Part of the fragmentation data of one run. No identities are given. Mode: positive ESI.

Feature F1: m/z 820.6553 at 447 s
   mass/charge  abundance [%]
       184.073              7
       679.565            100
       762.600             50

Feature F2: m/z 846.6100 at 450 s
   mass/charge  abundance [%]
       184.073             11
       661.614              9
       788.617            100

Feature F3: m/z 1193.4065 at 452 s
   mass/charge  abundance [%]
       184.072              6
       751.521              5
       788.616             82
       789.614              6
       810.595             99
       811.604             10
      1193.404            100

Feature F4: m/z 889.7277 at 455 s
   mass/charge  abundance [%]
       184.073             13
       788.614            100
       789.622              5
       889.733              5

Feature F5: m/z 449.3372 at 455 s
   mass/charge  abundance [%]
        59.063             64
       449.341            100

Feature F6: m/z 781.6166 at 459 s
   mass/charge  abundance [%]
       389.307             85
       390.310            100
       392.294             47
       393.297             39
       512.316              5
       513.318              8
       640.576             54
       763.584              7

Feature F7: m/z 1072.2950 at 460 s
   mass/charge  abundance [%]
       221.083              2
       266.995              3
       281.053              7
       341.017              5
       355.068             19
       371.102             15
       429.093             12
       445.120             11
       503.105              5
       519.134              2
       608.405              2
       663.451              5
       664.462              8
       665.465              4
       681.487              4
       682.478              2
       784.583              2
       788.608              2
       810.581              3
      1037.270              9
      1037.303              7
      1072.310            100

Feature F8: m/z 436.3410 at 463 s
   mass/charge  abundance [%]
       113.132              5
       149.023             71
       167.034              9
       261.136              3
       279.160             12
       376.009              9
       376.266              5
       391.287             77
       436.347            100

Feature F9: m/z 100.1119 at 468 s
   mass/charge  abundance [%]
        53.042              7
        55.058            100
        83.087             82
       100.115             79

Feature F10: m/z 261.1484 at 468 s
   mass/charge  abundance [%]
        54.996              4
        98.976            100
        99.977             26
       102.127              7
       140.001             22
       141.003             15
       141.021              7
       141.040              9
       158.995             12
       159.031             31
       159.045              5
       160.003             18
       160.037             22
       200.063             16
       201.029              8
       201.058             13
       201.076              8
       201.099              5

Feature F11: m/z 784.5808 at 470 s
   mass/charge  abundance [%]
       264.268             10
       579.539              2
       586.592              6
       601.518              6
       604.602             18
       622.615              3
       643.595              3
       725.511             12
       766.655             41
       784.584            100

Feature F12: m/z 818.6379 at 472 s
   mass/charge  abundance [%]
       184.072             12
       633.572              4
       633.597              7
       760.587            100
       806.653              5
       818.634             46

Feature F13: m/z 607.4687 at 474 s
   mass/charge  abundance [%]
        59.064              1
       217.105              1
       439.206              4
       495.273              2
       551.315              4
       607.469            100

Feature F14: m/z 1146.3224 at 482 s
   mass/charge  abundance [%]
       266.995              1
       281.049              4
       341.030              2
       355.067             11
       371.103             11
       429.088              9
       445.118              9
       503.108              5
       519.119              1
       577.129              2
       651.170              1
       667.520              1
       756.567              1
       776.604              1
       823.566              2
       823.601              1
       824.071              1
       835.700              1
      1102.445              1
      1111.277              9
      1111.312              4
      1146.324            100

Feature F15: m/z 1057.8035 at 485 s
   mass/charge  abundance [%]
       413.265              5
       667.525            100
       998.615              5
      1057.804             16

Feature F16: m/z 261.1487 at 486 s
   mass/charge  abundance [%]
        54.986              9
        88.112              5
        98.974            100
        98.989             14
        99.977             15
        99.986              5
       102.129              5
       140.001             40
       141.005             10
       141.038              6
       159.002             26
       159.022             20
       159.035             12
       160.001             24
       160.035             14
       184.099              9
       200.056             11
       201.053              5
       201.071             10
       201.102              7
       244.121              5

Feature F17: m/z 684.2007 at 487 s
   mass/charge  abundance [%]
       147.064              2
       207.031              4
       221.084              5
       266.991              2
       267.004              1
       281.049              2
       295.101              3
       341.019             19
       355.068             14
       371.102              1
       400.982              2
       429.089             22
       475.004              2
       684.202            100

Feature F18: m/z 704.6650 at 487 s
   mass/charge  abundance [%]
        59.062             12
        60.067              1
       184.073              2
       185.079              1
       262.250              1
       313.276              2
       392.282              1
       392.296              1
       563.540              2
       628.616              6
       686.571              1
       702.436              1
       704.667            100

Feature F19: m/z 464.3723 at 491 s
   mass/charge  abundance [%]
        59.064              3
        74.099             58
        88.112              4
       327.046              3
       341.023              8
       343.014             23
       391.282              3
       431.090             10
       434.313              3
       447.100              8
       447.133              3
       447.299              5
       464.369            100

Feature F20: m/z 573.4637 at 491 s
   mass/charge  abundance [%]
        59.063             39
       500.431              5
       500.448             25
       538.360              5
       573.467            100

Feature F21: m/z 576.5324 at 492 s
   mass/charge  abundance [%]
        59.063              3
        89.062              1
       100.113              1
       102.126              6
       123.113              2
       277.220              1
       447.253              2
       503.452              5
       541.308              4
       559.369              6
       559.386              5
       576.535            100

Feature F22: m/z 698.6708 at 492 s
   mass/charge  abundance [%]
        59.063             22
        88.114             49
        89.922              3
       311.288             25
       312.301             25
       583.538              4
       600.505             13
       622.625              9
       680.628              9
       680.665             18
       698.681            100

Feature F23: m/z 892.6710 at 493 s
   mass/charge  abundance [%]
       184.073             11
       791.638              1
       810.563              1
       810.617              1
       834.601             15
       834.690              2
       857.693              1
       892.678            100

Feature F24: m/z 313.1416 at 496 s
   mass/charge  abundance [%]
        91.055             84
       121.032              4
       149.024            100
       205.085             30
       239.070              6
       296.192              9
       296.223              5

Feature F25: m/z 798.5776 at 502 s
   mass/charge  abundance [%]
       149.024             21
       167.034              8
       261.152              5
       391.284            100
       739.462             10
       739.558              4
       755.492              4

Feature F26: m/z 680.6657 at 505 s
   mass/charge  abundance [%]
        59.063             12
       495.265              5
       551.326              5
       604.601              4
       607.393              8
       663.451             32
       680.667            100

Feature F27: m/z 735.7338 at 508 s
   mass/charge  abundance [%]
        88.113             24
       184.073            100
       185.077             16
       630.617             18
       648.628              6
       735.737             89

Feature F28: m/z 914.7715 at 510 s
   mass/charge  abundance [%]
        88.113              6
       731.604              1
       786.608              1
       797.514              1
       810.585              1
       829.537              1
       829.564              1
       855.598              1
       856.583              1
       914.771            100

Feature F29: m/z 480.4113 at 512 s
   mass/charge  abundance [%]
        88.113            100
        89.117             37
        90.120              6

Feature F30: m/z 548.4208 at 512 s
   mass/charge  abundance [%]
       107.050              4
       149.060             11
       163.110              2
       167.071              3
       306.142              1
       358.253              4
       419.351             21
       475.414             29
       531.363              1
       531.474              5
       548.424            100

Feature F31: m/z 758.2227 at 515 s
   mass/charge  abundance [%]
       147.065              2
       184.072              1
       207.032              1
       221.084              3
       266.998              1
       281.051             14
       295.103              1
       326.968              2
       341.018              7
       355.069              4
       415.036              5
       429.088              7
       503.107             12
       758.219            100

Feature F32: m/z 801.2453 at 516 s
   mass/charge  abundance [%]
        59.064              8
        60.066              1
       184.072             10
       391.285              2
       393.305              1
       474.261              1
       628.539              2
       659.611              1
       741.035              2
       741.126              1
       741.470              2
       741.502              2
       742.446              3
       751.538              2
       756.562              2
       764.605              2
       766.581              1
       784.575              1
       788.607              2
       790.568              3
       799.019              1
       801.246            100

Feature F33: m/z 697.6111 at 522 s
   mass/charge  abundance [%]
        59.064             20
       512.258              2
       577.520              3
       580.531              1
       582.559              4
       599.508              3
       697.611            100

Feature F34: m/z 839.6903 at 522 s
   mass/charge  abundance [%]
       184.076              3
       185.073              1
       413.259              3
       449.355              2
       449.382              2
       653.547              1
       653.559              2
       654.556             12
       656.543              3
       656.608              4
       656.631              7
       698.521              5
       698.649              2
       762.501             11
       774.537              5
       774.568              1
       774.590              1
       780.580              5
       780.622             16
       780.657              2
       792.562              9
       839.689            100

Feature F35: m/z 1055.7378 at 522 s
   mass/charge  abundance [%]
       184.072              5
       859.654              8
       885.678              8
       983.660              7
       997.756             12
      1009.651              7
      1040.709              6
      1041.698              7
      1042.722            100
      1043.718              6
      1043.749              4
      1046.760             65
      1047.761             46

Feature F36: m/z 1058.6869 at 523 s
   mass/charge  abundance [%]
       184.073              4
       885.688              2
       886.678              5
       999.627              9
      1009.670              3
      1010.663              5
      1046.761             27
      1047.755             49
      1048.767             22
      1058.699            100

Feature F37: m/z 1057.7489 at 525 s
   mass/charge  abundance [%]
       184.073              5
       885.677              8
      1009.660             10
      1046.757            100
      1057.740             32

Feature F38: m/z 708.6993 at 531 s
   mass/charge  abundance [%]
        59.063             12
       100.114              1
       264.268              1
       367.195              1
       409.331              1
       542.852              1
       603.537              1
       607.391              1
       614.628              1
       632.632              3
       650.656              1
       663.457              1
       690.673              2
       691.458              1
       708.695            100

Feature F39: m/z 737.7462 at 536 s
   mass/charge  abundance [%]
        88.113             25
       179.001             10
       180.000              4
       184.074             15
       185.076              6
       186.077              6
       263.269              3
       264.265              4
       431.280              6
       432.284             13
       450.292              3
       579.536             18
       632.635             13
       650.643              7
       684.569              9
       702.576             54
       718.518              3
       719.505              3
       719.611              3
       720.517             18
       720.584             17
       737.750            100

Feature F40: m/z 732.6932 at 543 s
   mass/charge  abundance [%]
        88.113             13
       120.995              8
       184.073             37
       185.073              2
       193.015              7
       211.026              4
       253.288              2
       373.279              6
       445.294              4
       463.310             11
       547.326              5
       591.561              2
       715.586             39
       715.700              2
       730.229              2
       732.696            100

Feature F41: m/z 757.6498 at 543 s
   mass/charge  abundance [%]
        59.063              6
       100.114              7
       146.981              4
       184.070              2
       272.924              2
       337.262              1
       367.202              3
       483.357              1
       484.373              2
       552.506              8
       574.487             15
       623.506              3
       697.477              5
       697.577              4
       698.476             24
       757.643            100

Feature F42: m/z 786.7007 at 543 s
   mass/charge  abundance [%]
        88.113             11
       184.073             38
       699.589              4
       726.511              2
       727.513              3
       786.697            100

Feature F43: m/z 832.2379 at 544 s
   mass/charge  abundance [%]
       184.072              5
       221.083              4
       266.996              3
       281.052              6
       295.102              2
       341.016              2
       355.070             24
       415.034              3
       429.086              3
       503.105              4
       649.522              2
       690.638              2
       691.661              1
       744.575              1
       773.482              1
       832.235            100

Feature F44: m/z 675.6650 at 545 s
   mass/charge  abundance [%]
       360.352             20
       640.629            100
       675.666             10

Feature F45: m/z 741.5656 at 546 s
   mass/charge  abundance [%]
       350.337              1
       351.353              1
       413.241              1
       413.265              2
       468.376              2
       477.239              1
       496.401              1
       524.438              1
       600.493              1
       600.528              3
       626.500              2
       626.526              2
       681.635              1
       682.503              5
       696.710              1
       723.730              1
       724.545              2
       724.617              1
       724.695              1
       741.565            100

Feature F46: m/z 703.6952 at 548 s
   mass/charge  abundance [%]
        59.064              1
       184.073             11
       340.292              1
       605.535              1
       640.632              1
       686.609              2
       703.694            100

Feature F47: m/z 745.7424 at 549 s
   mass/charge  abundance [%]
        88.078              3
        88.113             52
       184.074              4
       630.544              3
       685.441              2
       710.546              2
       745.740            100

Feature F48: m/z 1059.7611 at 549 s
   mass/charge  abundance [%]
       184.071              6
       887.685              9
       972.738             20
      1011.671             11
      1046.768              7
      1047.775              8
      1048.775            100
      1049.780             19
      1050.782              6

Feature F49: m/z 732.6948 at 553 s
   mass/charge  abundance [%]
        74.099              2
        88.112             11
       184.073             30
       185.073              1
       547.330              2
       696.585              4
       715.540              1
       732.698            100

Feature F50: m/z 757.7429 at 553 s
   mass/charge  abundance [%]
        83.087              2
       100.113             26
       337.241              4
       338.243              3
       697.588             12
       698.482              1
       757.744            100

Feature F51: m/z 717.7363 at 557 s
   mass/charge  abundance [%]
        59.063            100
        60.066              6
        60.083              7
        88.114              4
       184.074             47
       327.232              5
       640.636             11
       680.620             10
       715.405              4

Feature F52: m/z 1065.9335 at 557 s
   mass/charge  abundance [%]
       149.022             15
       279.160              8
       360.354              4
       391.286            100
       408.307              4
       640.627             85
       675.665             34
       690.494              4
       948.720              5
       977.771              7
       978.775             12
      1048.782              5
      1049.786             10
      1056.804              7

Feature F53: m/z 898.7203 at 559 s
   mass/charge  abundance [%]
       184.074              3
       293.228              1
       311.234              1
       385.275              3
       479.416              1
       553.459             13
       555.480              1
       725.553              1
       761.503              2
       773.554              1
       791.551              2
       810.600              1
       811.603              3
       813.614              1
       821.601              1
       838.524              1
       863.690              3
       881.701              9
       898.721            100

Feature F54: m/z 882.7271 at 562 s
   mass/charge  abundance [%]
        88.113             19
       697.519              6
       882.734            100

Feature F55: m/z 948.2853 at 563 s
   mass/charge  abundance [%]
        59.062              3
       184.072             19
       185.071              2
       591.582              2
       948.286            100

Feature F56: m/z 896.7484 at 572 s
   mass/charge  abundance [%]
       102.128             25
       184.072             21
       207.998             23
       551.509             16
       612.197             13
       623.500             19
       628.550             12
       689.637             21
       711.651             18
       713.627             21
       809.570             22
       809.602             20
       811.567             18
       811.598            100
       836.517             18
       836.614             24
       836.638             10
       837.625             59
       838.650             23
       861.727             28
       861.771             12
       893.820             14

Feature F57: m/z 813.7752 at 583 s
   mass/charge  abundance [%]
       184.072              4
       197.082              1
       628.540              4
       629.627              1
       674.645              1
       722.685              1
       740.694              3
       813.780            100

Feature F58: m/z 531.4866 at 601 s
   mass/charge  abundance [%]
       123.116              3
       494.947              5
       529.808              1
       531.489            100

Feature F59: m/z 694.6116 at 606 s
   mass/charge  abundance [%]
       579.534            100
       677.585              7
       694.612             27

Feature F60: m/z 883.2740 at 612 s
   mass/charge  abundance [%]
       577.819              2
       578.814             19
       579.825             19
       580.829             10
       581.828              5
       582.845              1
       610.872             10
       611.882              9
       612.884              5
       613.886              2
       883.278            100

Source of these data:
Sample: run type: pooled QC
Title: Metabolomics Workbench ST000672 - GNPS - Diabetic Microvascular Plasma/Tissue Comparison (part II)
Repository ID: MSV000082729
